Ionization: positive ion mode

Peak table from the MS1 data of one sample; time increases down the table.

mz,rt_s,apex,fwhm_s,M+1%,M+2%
109.019,1079,1.8e1,4,-,-
203.398,1079,1.2e1,5,-,-
385.822,1079,7.4e1,8,-,-
185.956,1079,4.7e1,7,-,-
156.965,1079,3.5e1,5,-,-
117.938,1079,3.0e1,5,-,-
490.732,1079,2.7e1,4,-,-
183.980,1079,2.2e1,5,-,-
129.952,1079,1.9e1,5,-,-
191.931,1079,1.9e1,4,-,-
148.467,1079,1.7e1,8,-,-
127.449,1079,1.4e1,3,-,-
136.461,1079,1.4e1,8,-,-
419.793,1079,1.2e1,3,-,-
114.966,1080,7.5e1,22,-,-
338.837,1080,6.4e1,8,-,-
125.468,1080,2.4e1,10,-,-
109.959,1080,1.3e1,5,-,-
117.954,1080,1.5e1,6,-,-
166.443,1080,1.3e1,5,-,-
456.756,1082,1.6e1,8,-,-
287.883,1082,4.5e1,2,-,-
110.520,1082,2.9e1,3,-,-
133.967,1082,2.5e1,5,-,-
507.706,1082,1.6e1,5,-,-
310.843,1083,5.7e1,18,-,-
165.445,1083,5.3e1,15,-,-
149.947,1083,2.7e1,6,-,-
187.954,1083,1.5e1,3,-,-
414.738,1083,5.3e1,3,-,-
210.923,1083,4.3e1,7,-,-
195.919,1083,2.5e1,4,-,-
142.960,1084,6.7e1,12,-,-
287.886,1084,5.3e1,3,-,-
293.843,1084,6.5e1,7,-,-
111.016,1084,5.2e1,8,-,-
159.965,1085,6.7e1,14,-,-
185.959,1085,2.8e1,5,-,-
223.908,1085,2.6e1,5,-,-
144.931,1085,1.8e1,12,-,-
174.450,1085,1.4e1,12,-,-
110.517,1086,1.8e1,4,-,-
151.953,1086,1.3e1,5,-,-
115.964,1086,4.0e1,9,-,-
194.912,1086,1.3e1,3,-,-
480.692,1086,1.3e1,5,-,-
117.934,1087,3.1e1,16,-,-
256.890,1087,2.1e1,4,-,-
293.839,1087,5.4e1,8,-,-
263.858,1087,2.6e1,5,-,-
414.742,1088,4.6e1,7,-,-
607.653,1088,1.7e1,2,-,-
318.789,1088,1.5e1,8,-,-
230.891,1088,1.3e1,5,-,-
160.969,1088,1.2e1,5,-,-
259.879,1088,2.6e1,7,-,-
131.931,1088,1.9e1,4,-,-
241.393,1088,1.3e1,6,-,-
143.957,1089,4.3e1,24,-,-
285.877,1089,1.3e1,5,-,-
159.968,1089,6.8e1,10,-,-
287.888,1089,6.0e1,6,-,-
147.962,1090,2.0e1,4,-,-
131.968,1090,1.7e1,6,-,-
140.957,1090,3.1e1,4,-,-
151.949,1090,2.4e1,2,-,-
111.971,1091,4.9e1,6,-,-
410.770,1091,2.1e1,4,-,-
139.962,1092,5.1e1,10,-,-
293.845,1092,3.4e1,6,-,-
156.963,1092,1.7e1,5,-,-
210.918,1092,1.5e1,3,-,-
310.849,1093,3.7e1,6,-,-
114.964,1094,5.4e1,13,-,-
165.446,1094,2.0e1,5,-,-
453.768,1094,1.7e1,7,-,-
276.885,1095,2.1e1,5,-,-
236.940,1095,1.4e1,4,-,-
140.950,1096,1.5e1,5,-,-
182.977,1097,5.9e1,5,-,-
145.931,1097,4.5e1,4,-,-
310.843,1097,3.1e1,7,-,-
144.932,1098,1.4e1,4,-,-
263.864,1099,2.3e1,5,-,-
118.943,1099,2.1e1,11,-,-
112.958,1100,2.3e1,7,-,-
139.961,1101,4.0e1,8,-,-
259.881,1101,1.9e1,5,-,-
293.845,1101,1.5e1,10,-,-
193.914,1102,4.5e1,4,-,-
139.965,1102,3.8e1,7,-,-
107.950,1105,1.5e1,4,-,-
338.837,1105,3.2e1,10,-,-
117.933,1105,2.7e1,8,-,-
156.960,1105,1.3e1,7,-,-
234.943,1106,2.1e1,4,-,-
114.968,1107,2.7e1,11,-,-
414.739,1107,2.4e1,6,-,-
193.919,1108,3.9e1,14,-,-
112.960,1108,1.7e1,6,-,-
